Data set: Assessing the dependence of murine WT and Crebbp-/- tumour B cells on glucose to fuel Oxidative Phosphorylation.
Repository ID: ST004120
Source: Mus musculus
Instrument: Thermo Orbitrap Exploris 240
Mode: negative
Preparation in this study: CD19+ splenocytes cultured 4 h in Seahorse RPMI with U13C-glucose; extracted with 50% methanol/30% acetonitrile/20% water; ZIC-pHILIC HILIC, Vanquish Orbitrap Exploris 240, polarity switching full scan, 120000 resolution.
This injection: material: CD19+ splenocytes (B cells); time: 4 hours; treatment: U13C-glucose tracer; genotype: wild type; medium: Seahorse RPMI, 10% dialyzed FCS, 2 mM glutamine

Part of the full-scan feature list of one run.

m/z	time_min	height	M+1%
146.046	8.07	5.8e6	-
94.981	8.07	3.3e6	-
328.059	8.07	8.1e5	11
161.046	8.10	9.3e5	9
146.046	8.12	1.3e7	-
168.028	8.12	8.5e5	-
163.062	8.15	1.3e6	-
170.997	8.15	9.6e5	-
315.081	8.19	2.7e6	14
357.134	8.19	1.4e6	15
146.046	8.21	2.3e7	7
337.063	8.21	7.2e5	18
194.906	8.22	1.9e6	-
116.929	8.22	7.1e5	-
80.965	8.25	1.0e6	-
168.028	8.25	9.9e5	-
132.030	8.30	1.3e6	-
172.958	8.32	7.3e5	-
132.030	8.38	1.5e7	-
174.041	8.42	2.5e6	7
88.040	8.44	8.9e5	7
132.030	8.45	2.6e7	0
287.050	8.45	3.5e6	12
133.034	8.45	1.8e6	12
343.118	8.45	1.2e6	14
194.906	8.47	2.5e6	-
163.062	8.49	1.2e6	-
94.981	8.50	3.0e6	-
132.030	8.59	8.5e6	-
94.981	8.61	4.4e6	-
170.997	8.64	8.7e5	-
194.906	8.67	1.1e7	-
272.883	8.67	2.0e6	-
195.906	8.67	1.7e6	8
94.981	8.70	4.4e6	-
172.958	8.72	4.0e6	-
232.925	8.72	8.6e5	-
166.054	8.74	3.2e6	-
154.947	8.74	7.5e5	-
194.906	8.75	3.8e6	-
170.997	8.85	7.9e5	-
166.054	8.88	3.1e6	-
172.958	8.91	3.4e6	-
145.014	9.00	1.3e6	7
179.056	9.00	7.2e5	8
140.012	9.02	2.7e6	-
426.022	9.02	1.2e6	13
80.965	9.02	9.2e5	-
94.981	9.03	3.3e6	-
163.062	9.03	1.1e6	-
281.031	9.07	1.6e6	6
295.966	9.07	9.1e5	-
217.989	9.07	8.6e5	-
303.013	9.07	8.1e5	5
351.100	9.07	8.0e5	10
78.959	9.07	7.1e5	-
140.012	9.08	4.0e6	2
96.970	9.10	1.7e6	-
237.989	9.11	1.4e6	-
174.947	9.11	9.7e5	-
170.997	9.11	8.9e5	-
196.895	9.14	5.6e6	-
78.959	9.14	4.6e6	-
163.062	9.14	1.1e6	-
96.970	9.19	6.3e7	0
176.936	9.19	2.4e7	0
78.959	9.19	1.1e7	-
202.079	9.19	1.8e6	16
166.054	9.19	1.1e6	-
194.946	9.20	3.9e7	0
292.923	9.20	1.8e7	1
586.854	9.20	1.7e6	-
684.831	9.20	9.7e5	-
158.925	9.20	8.4e5	-
390.900	9.22	5.6e6	-
488.877	9.22	2.7e6	-
414.846	9.22	2.1e6	5
81.046	9.22	9.1e5	-
96.970	9.24	6.7e7	-
94.981	9.24	1.7e6	-
512.823	9.27	5.4e6	5
610.800	9.27	2.7e6	5
96.970	9.28	4.6e7	-
163.062	9.28	1.3e6	-
81.046	9.30	9.4e5	-
196.895	9.31	9.4e6	-
197.895	9.31	1.1e6	11
178.884	9.31	7.2e5	-
80.965	9.33	1.0e6	-
78.959	9.36	4.9e6	-
133.014	9.36	4.2e6	6
510.859	9.36	8.1e5	-
78.959	9.39	3.8e6	-
94.981	9.39	1.9e6	-
412.882	9.41	1.7e6	-
314.905	9.44	1.3e6	-
96.970	9.50	1.6e7	-
78.959	9.50	2.6e6	-
81.046	9.51	8.8e5	-
334.880	9.55	1.6e6	-
571.068	9.59	7.6e5	12
96.970	9.61	1.2e7	0
78.959	9.62	1.9e6	-
80.965	9.64	9.4e5	-
94.981	9.67	1.8e6	-
163.062	9.67	1.1e6	-
216.928	9.69	7.3e5	-
196.895	9.72	1.1e7	-
194.906	9.72	1.9e6	-
116.929	9.72	1.5e6	-
296.820	9.72	1.4e6	22
274.872	9.72	1.3e6	-
197.895	9.72	1.3e6	14
308.057	9.78	7.6e5	-
170.997	9.82	7.4e5	-
254.913	9.86	2.3e6	-
174.947	9.89	7.7e5	-
505.988	9.92	1.1e6	-
96.960	9.97	1.6e6	-
194.906	9.98	1.4e6	-
96.960	10.04	4.0e6	-
196.895	10.04	3.9e6	-
194.906	10.04	3.3e6	-
274.872	10.04	1.1e6	-
272.883	10.04	7.6e5	-
194.928	10.07	9.4e5	-
163.062	10.09	1.1e6	-
96.960	10.11	4.4e6	-
166.054	10.18	1.6e6	-
94.981	10.23	1.8e6	-
174.947	10.25	8.9e5	-
96.970	10.26	4.1e6	-
194.906	10.29	3.1e6	-
274.872	10.29	8.9e5	-
116.929	10.31	1.6e6	-
96.960	10.36	7.3e6	-
194.928	10.36	3.5e6	-
174.937	10.36	1.6e6	-
194.937	10.36	1.1e6	-
96.960	10.39	7.5e6	-
166.054	10.42	1.6e6	-
173.009	10.42	1.2e6	9
166.054	10.50	1.7e6	-
80.965	10.50	8.5e5	-
174.947	10.51	8.4e5	-
170.997	10.53	7.5e5	-
96.970	10.55	3.2e6	-
194.906	10.61	2.8e6	-
174.947	10.66	9.7e5	-
80.965	10.67	8.0e5	-
170.997	10.71	8.0e5	-
166.054	10.77	1.7e6	-
96.970	10.87	2.6e6	-
174.947	10.87	9.5e5	-
170.997	10.88	7.7e5	-
96.970	10.90	2.6e6	-
94.981	10.90	2.0e6	-
252.924	10.90	7.1e5	-
272.883	10.93	7.5e5	-
195.906	10.93	7.2e5	-
170.997	11.01	7.1e5	-
191.020	11.04	1.5e6	12
174.947	11.09	8.2e5	-
80.965	11.09	7.4e5	-
96.970	11.12	2.2e6	-
166.054	11.12	1.8e6	-
163.062	11.12	1.0e6	-
81.046	11.12	7.1e5	-
94.981	11.17	1.9e6	-
170.997	11.26	7.0e5	-
94.981	11.28	2.0e6	-
194.906	11.30	3.8e6	-
80.965	11.33	7.6e5	-
96.970	11.42	1.8e6	-
96.970	11.47	1.9e6	-
166.054	11.54	1.9e6	-
194.906	11.55	2.7e6	-
96.970	11.55	1.8e6	-
166.054	11.70	1.9e6	-
80.965	11.71	7.2e5	-
94.981	11.76	2.1e6	1
163.062	11.76	9.5e5	-
94.981	11.79	2.3e6	1
194.906	11.82	7.0e6	-
195.906	11.82	1.1e6	11
272.883	11.82	1.1e6	-
80.965	11.82	7.4e5	-
94.981	11.86	2.2e6	-
166.054	11.92	1.9e6	-
94.981	11.94	2.3e6	-
194.906	11.99	4.8e6	-
94.981	11.99	2.3e6	1
272.883	11.99	7.3e5	-
116.929	12.02	7.9e5	-
96.970	12.03	1.4e6	-
166.054	12.05	1.9e6	-
163.062	12.05	9.6e5	-
94.981	12.08	2.4e6	-
80.965	12.13	7.3e5	-
194.906	12.15	3.0e6	-
96.970	12.15	1.3e6	-
166.054	12.31	1.9e6	-
80.965	12.31	7.1e5	-
166.054	12.46	1.9e6	-
80.965	12.47	7.4e5	-
94.981	12.51	2.4e6	-
94.981	12.55	2.5e6	-
172.958	12.55	1.3e6	-
173.104	12.59	1.2e6	7
194.906	12.60	2.0e6	-
163.062	12.64	9.4e5	-
80.965	12.70	7.0e5	-
94.981	12.73	2.4e6	1
194.906	12.78	2.6e6	-
94.981	12.89	2.3e6	-
166.054	12.89	1.9e6	-
80.965	12.93	7.0e5	-
94.981	13.01	2.4e6	-
166.054	13.12	1.9e6	-
116.929	13.14	9.4e5	-
94.981	13.17	2.4e6	1
194.906	13.20	3.0e6	-
166.054	13.27	1.9e6	-
194.906	13.30	1.3e6	-
166.054	13.33	1.9e6	-
195.906	13.36	8.8e5	9
96.970	13.38	8.5e5	-
166.054	13.49	1.9e6	-
94.981	13.59	2.4e6	-
163.062	13.61	8.8e5	-
194.906	13.65	3.6e6	-
116.929	13.65	1.0e6	-
80.965	13.69	7.1e5	-
94.981	13.72	2.3e6	-
94.981	13.77	2.3e6	-
94.981	13.80	2.3e6	-
166.054	13.80	1.9e6	-
194.906	13.87	6.8e6	-
195.906	13.87	1.1e6	9
163.062	13.88	8.5e5	-
80.965	13.90	7.0e5	-
94.981	13.95	2.3e6	-
194.906	14.01	2.2e6	-
80.965	14.01	7.2e5	-
94.981	14.03	2.2e6	-
166.054	14.03	1.8e6	-
96.970	14.03	7.7e5	-
94.981	14.22	2.3e6	-
166.054	14.36	1.8e6	-
94.981	14.40	2.2e6	1
166.054	14.49	1.7e6	-
194.906	14.63	9.4e5	-
94.981	14.68	2.1e6	-
166.054	14.71	1.5e6	-
80.965	14.80	7.1e5	-
116.929	14.91	1.2e6	-
162.960	14.91	1.1e6	-
163.062	14.91	8.7e5	-
122.968	14.96	8.6e5	-
188.939	14.99	1.1e6	-
162.960	15.02	5.1e6	-
166.957	15.02	1.8e6	-
122.968	15.03	6.1e6	-
144.975	15.03	1.4e6	-
80.965	15.03	8.4e5	-
80.012	15.06	2.2e6	-
100.986	15.10	1.3e7	-
163.062	15.10	1.0e6	-
96.988	15.14	1.5e6	-
80.012	15.16	2.9e6	-
188.939	15.17	2.5e7	-
228.932	15.19	7.9e7	2
312.914	15.19	1.3e7	4
824.725	15.19	7.3e6	8
202.079	15.19	4.9e6	19
718.761	15.19	3.5e6	-
314.900	15.19	2.6e6	4
202.953	15.19	2.0e6	-
272.922	15.19	1.5e6	-
526.828	15.19	7.5e5	-
590.815	15.19	7.3e5	-
162.960	15.20	5.6e7	-
400.868	15.20	5.0e7	5
334.896	15.20	4.7e7	4
294.904	15.20	3.5e7	3
100.986	15.20	2.0e7	1
268.924	15.20	1.8e7	3
440.860	15.20	1.7e7	6
347.886	15.20	1.7e7	6
367.882	15.20	1.5e7	5
506.832	15.20	1.2e7	6
612.796	15.20	1.0e7	7
546.825	15.20	5.3e6	6
665.779	15.20	2.9e6	14
484.850	15.20	2.2e6	-
96.988	15.20	1.7e6	-
401.369	15.20	1.4e6	-
453.850	15.20	1.3e6	17
791.738	15.20	1.1e6	12
378.886	15.20	1.0e6	-
683.439	15.20	9.3e5	-
204.971	15.20	7.3e5	-
122.968	15.22	2.8e7	1
188.939	15.22	2.7e7	2
140.978	15.22	1.3e7	-
184.968	15.22	1.3e7	-
166.957	15.22	1.1e7	-
206.950	15.22	1.0e7	3
144.975	15.22	4.5e6	3
80.012	15.22	3.2e6	4
559.814	15.22	2.4e6	9
632.793	15.22	1.8e6	13
579.811	15.22	1.8e6	12
685.774	15.22	1.7e6	13
368.384	15.22	1.4e6	58
738.756	15.22	1.4e6	25
771.743	15.22	1.4e6	10
348.387	15.22	1.3e6	70
654.788	15.22	1.2e6	16
145.984	15.22	9.4e5	-
802.741	15.22	7.5e5	-
228.925	15.22	7.4e5	-
100.986	15.23	1.9e7	1
789.404	15.28	7.4e5	-
122.968	15.33	1.6e7	-
80.965	15.44	8.2e5	-
408.855	15.44	7.8e5	7
416.842	15.45	1.4e6	4
204.913	15.45	1.1e6	-
116.960	15.45	1.1e6	-
166.054	15.45	9.4e5	-
310.878	15.47	1.1e6	4
350.870	15.47	9.6e5	4
244.906	15.48	1.3e6	2
432.816	15.50	8.9e5	9
116.960	15.51	2.8e6	-
204.913	15.51	1.4e6	3
326.852	15.51	8.1e5	4
178.934	15.51	7.4e5	-
94.981	15.53	1.7e6	-
166.054	15.53	9.4e5	-
95.986	15.55	2.3e6	-
260.880	15.55	1.1e6	-
182.931	15.55	7.2e5	-
220.887	15.56	2.0e6	-
138.942	15.56	1.0e6	-
342.825	15.56	7.5e5	4
116.960	15.58	3.9e6	-
72.970	15.58	1.3e6	-
236.861	15.58	1.1e6	3
160.949	15.59	2.1e6	2
139.976	15.59	1.2e6	-
276.854	15.61	8.9e5	-
116.960	15.62	4.0e6	1
95.986	15.62	2.4e6	3
236.861	15.62	1.3e6	2
94.981	15.67	1.8e6	-
166.054	15.79	1.2e6	-
94.981	15.82	1.9e6	-
166.054	15.92	1.4e6	-
166.054	16.13	1.6e6	-
94.981	16.28	2.0e6	-
166.054	16.40	1.7e6	-
194.906	16.54	2.1e6	-
116.929	16.54	8.6e5	-
166.054	16.64	1.7e6	-
163.062	16.64	7.9e5	-
94.981	16.71	2.0e6	-
166.054	16.73	1.7e6	-
94.981	16.76	1.8e6	-
166.054	16.79	1.7e6	-
194.906	16.89	1.1e6	-
166.054	16.96	1.7e6	-
94.981	17.04	1.9e6	-
163.062	17.12	8.0e5	-
94.981	17.25	1.9e6	-
194.906	17.30	1.3e6	-
166.054	17.37	1.8e6	-
116.929	17.52	8.5e5	-
116.929	17.58	7.3e5	-
94.981	17.61	1.8e6	-
163.062	17.78	7.5e5	-
94.981	17.89	1.9e6	-
166.054	18.14	1.9e6	-
94.981	18.14	1.8e6	-
166.054	18.19	1.9e6	-
194.906	18.24	7.7e5	-
80.965	18.64	7.0e5	-
166.054	18.66	1.9e6	-
80.965	18.79	7.0e5	-
166.054	18.81	2.0e6	-
94.981	18.86	1.7e6	-
94.981	18.91	1.6e6	-
80.965	18.92	7.2e5	-
194.906	18.94	9.2e5	-
116.929	18.94	9.1e5	-
166.054	19.06	2.5e6	-
94.981	19.07	2.2e6	-
80.965	19.07	7.9e5	-
135.093	19.11	7.3e5	-
